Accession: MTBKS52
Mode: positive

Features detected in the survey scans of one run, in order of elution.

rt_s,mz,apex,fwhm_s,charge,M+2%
1006,569.567,3.8e1,4,-,-
1006,566.882,3.8e1,5,-,-
1006,665.655,3.5e1,4,-,-
1006,521.470,2.4e1,6,-,-
1006,533.483,2.0e1,5,-,-
1007,638.641,5.6e1,6,-,-
1007,509.475,2.4e1,5,-,-
1007,698.650,2.3e1,5,-,-
1007,537.900,1.7e1,2,-,-
1007,585.485,1.5e1,5,-,-
1007,265.958,6.1e1,15,-,-
1007,496.481,3.7e1,4,-,-
1007,546.495,3.5e1,8,-,-
1008,664.667,5.1e1,2,-,-
1008,674.647,4.6e1,4,-,-
1008,591.553,4.3e1,9,-,-
1008,565.540,4.1e1,13,-,-
1008,103.954,2.1e1,16,-,-
1008,269.204,1.0e1,4,-,-
1008,538.516,7.1e1,4,-,-
1008,586.519,4.1e1,8,-,-
1008,555.545,2.9e1,4,-,-
1008,598.603,2.8e1,4,-,-
1008,102.080,2.0e1,4,-,-
1008,615.136,1.9e1,4,-,-
1009,680.664,3.8e1,4,-,-
1009,673.628,2.0e1,4,-,-
1009,530.838,1.5e1,6,-,-
1009,495.463,1.4e1,5,-,-
1009,443.324,3.3e1,20,-,-
1009,570.587,3.1e1,4,-,-
1009,653.654,2.6e1,5,-,-
1009,741.841,1.8e1,4,-,-
1010,567.553,4.5e1,8,-,-
1010,603.546,3.5e1,3,-,-
1010,563.518,3.4e1,6,-,-
1010,535.487,3.4e1,3,-,-
1010,611.611,3.3e1,5,-,-
1010,506.456,2.9e1,9,-,-
1010,442.429,1.2e1,4,-,-
1010,605.561,4.4e1,7,-,-
1010,520.482,4.1e1,6,-,-
1010,633.601,3.8e1,5,-,-
1010,704.674,3.3e1,3,-,-
1010,675.653,3.2e1,7,-,-
1010,146.979,3.0e1,7,-,-
1010,541.540,2.5e1,6,-,-
1010,685.419,2.3e1,6,-,-
1010,102.128,1.3e1,4,-,-
1010,217.105,1.2e1,6,-,-
1011,554.554,6.2e1,13,-,-
1011,597.585,4.1e1,5,-,-
1011,556.570,3.8e1,7,-,-
1011,657.610,1.9e1,4,-,-
1011,185.112,1.3e1,5,-,-
1011,479.433,1.2e1,6,-,-
1011,610.606,6.6e1,10,-,-
1011,534.489,4.9e1,19,-,-
1011,692.684,3.6e1,8,-,-
1011,702.677,3.5e1,5,-,-
1011,546.483,3.3e1,2,-,-
1011,679.672,2.6e1,9,-,-
1011,629.567,2.5e1,5,-,-
1011,558.478,2.3e1,4,-,-
1011,385.290,1.8e1,3,-,-
1011,683.636,1.7e1,7,-,-
1012,602.557,6.2e1,9,-,-
1012,562.520,6.0e1,4,-,-
1012,660.629,5.3e1,8,1,-
1012,617.570,4.4e1,11,-,-
1012,901.708,4.3e1,11,-,-
1012,525.501,2.7e1,4,-,-
1012,744.733,1.5e1,5,-,-
1012,584.595,2.9e1,3,-,-
1012,730.696,2.5e1,3,-,-
1013,510.487,4.4e1,11,-,-
1013,601.541,3.3e1,5,-,-
1013,659.617,3.0e1,6,-,-
1013,698.653,2.3e1,3,-,-
1013,671.628,1.8e1,5,-,-
1013,107.968,1.1e1,4,-,-
1013,560.499,5.2e1,8,-,-
1013,638.648,4.7e1,5,-,-
1013,656.589,4.2e1,6,-,-
1013,902.722,3.4e1,12,-,-
1013,399.299,2.5e1,7,-,-
1013,466.430,1.8e1,3,-,-
1014,550.168,6.8e1,5,-,-
1014,536.504,6.3e1,15,-,-
1014,621.602,5.1e1,16,-,-
1014,635.617,4.5e1,11,-,-
1014,551.515,3.8e1,10,-,-
1014,532.461,3.8e1,3,-,-
1014,561.495,3.5e1,8,-,-
1014,391.276,2.5e1,4,-,-
1014,540.148,2.4e1,5,-,-
1014,102.085,1.7e1,8,-,-
1014,751.502,1.5e1,3,-,-
1014,111.014,1.5e1,12,-,-
1014,619.584,4.9e1,6,-,-
1014,586.532,3.8e1,4,-,-
1014,539.522,3.8e1,14,-,-
1014,702.848,3.1e1,5,-,-
1014,518.463,2.9e1,11,-,-
1014,480.447,2.0e1,5,-,-
1015,540.532,5.9e1,6,-,-
1015,650.635,5.9e1,8,1,-
1015,563.528,4.6e1,5,-,-
1015,690.672,3.8e1,3,-,-
1015,631.584,3.7e1,13,-,-
1015,634.868,3.6e1,31,-,-
1015,535.497,2.9e1,4,-,-
1015,523.503,2.6e1,7,-,-
1015,665.665,2.3e1,3,-,-
1015,666.805,2.2e1,3,-,-
1015,497.485,2.1e1,6,-,-
1015,715.686,1.5e1,4,-,-
1015,548.497,5.3e1,4,-,-
1015,686.635,3.7e1,4,-,-
1015,600.540,3.7e1,8,-,-
1015,625.631,3.2e1,7,-,-
1015,700.659,2.8e1,4,-,-
1015,537.899,2.3e1,4,-,-
1015,533.468,2.2e1,3,-,-
1016,678.681,4.2e1,8,-,-
1016,674.639,4.2e1,7,-,-
1016,469.921,3.1e1,5,-,-
1016,146.979,2.9e1,5,-,-
1016,355.276,2.0e1,7,-,-
1016,499.496,1.2e1,8,-,-
1016,554.563,5.6e1,5,-,-
1016,512.508,5.1e1,13,-,-
1016,635.626,4.1e1,8,-,-
1016,570.577,3.3e1,5,1,-
1016,598.511,3.2e1,10,-,-
1016,143.066,2.6e1,19,-,-
1016,521.478,2.6e1,5,-,-
1016,726.679,1.4e1,6,-,-
1016,197.970,1.3e1,5,-,-
1017,506.468,3.3e1,6,-,-
1017,545.467,2.7e1,8,-,-
1017,522.496,5.4e1,24,-,-
1017,656.602,4.1e1,4,-,-
1017,541.534,2.8e1,6,-,-
1017,573.489,2.7e1,4,-,-
1017,547.485,2.7e1,4,-,-
1017,528.543,2.3e1,3,-,-
1018,567.549,4.1e1,4,-,-
1018,496.477,3.7e1,10,-,-
1018,645.595,3.6e1,3,-,-
1018,661.616,3.1e1,3,-,-
1018,427.281,2.4e1,4,-,-
1018,504.448,2.3e1,6,-,-
1018,714.685,1.7e1,5,-,-
1018,490.413,1.6e1,6,-,-
1018,809.851,1.5e1,9,-,-
1018,486.493,1.2e1,6,-,-
1018,609.590,5.5e1,6,-,-
1018,702.841,2.8e1,4,-,-
1018,466.415,2.0e1,4,-,-
1018,136.018,1.5e1,3,-,-
1018,371.284,1.4e1,4,-,-
1018,493.435,1.1e1,5,-,-
1019,569.571,2.9e1,3,-,-
1019,671.621,1.8e1,3,-,-
1019,401.280,1.5e1,5,-,-
1019,649.636,5.1e1,6,-,-
1019,674.629,4.7e1,7,-,-
1019,628.567,4.3e1,4,-,-
1019,553.530,4.1e1,4,-,-
1019,690.682,3.8e1,2,-,-
1019,537.503,3.8e1,6,-,-
1019,555.566,2.7e1,7,-,-
1019,665.681,2.7e1,5,-,-
1019,705.699,1.6e1,6,-,-
1019,472.479,1.5e1,5,-,-
1020,393.298,6.9e1,4,-,-
1020,958.540,5.2e1,4,-,-
1020,614.549,4.9e1,8,-,-
1020,510.496,4.9e1,5,-,-
1020,531.368,3.1e1,5,-,-
1020,734.784,2.1e1,3,-,-
1020,609.601,5.3e1,6,-,-
1020,577.546,4.2e1,6,-,-
1020,512.513,3.8e1,3,-,-
1020,584.605,2.9e1,5,-,-
1020,103.956,2.4e1,7,-,-
1021,595.576,5.0e1,4,-,-
1021,685.419,3.9e1,4,1,-
1021,615.533,2.9e1,5,-,-
1021,504.446,2.5e1,6,-,-
1021,639.649,2.4e1,4,-,-
1021,478.434,1.8e1,5,-,-
1021,530.826,1.6e1,5,-,-
1021,610.619,6.2e1,4,-,-
1021,698.653,3.7e1,5,-,-
1021,341.277,2.9e1,4,-,-
1022,406.323,6.3e1,14,-,-
1022,619.602,5.4e1,4,-,-
1022,559.475,2.9e1,4,-,-
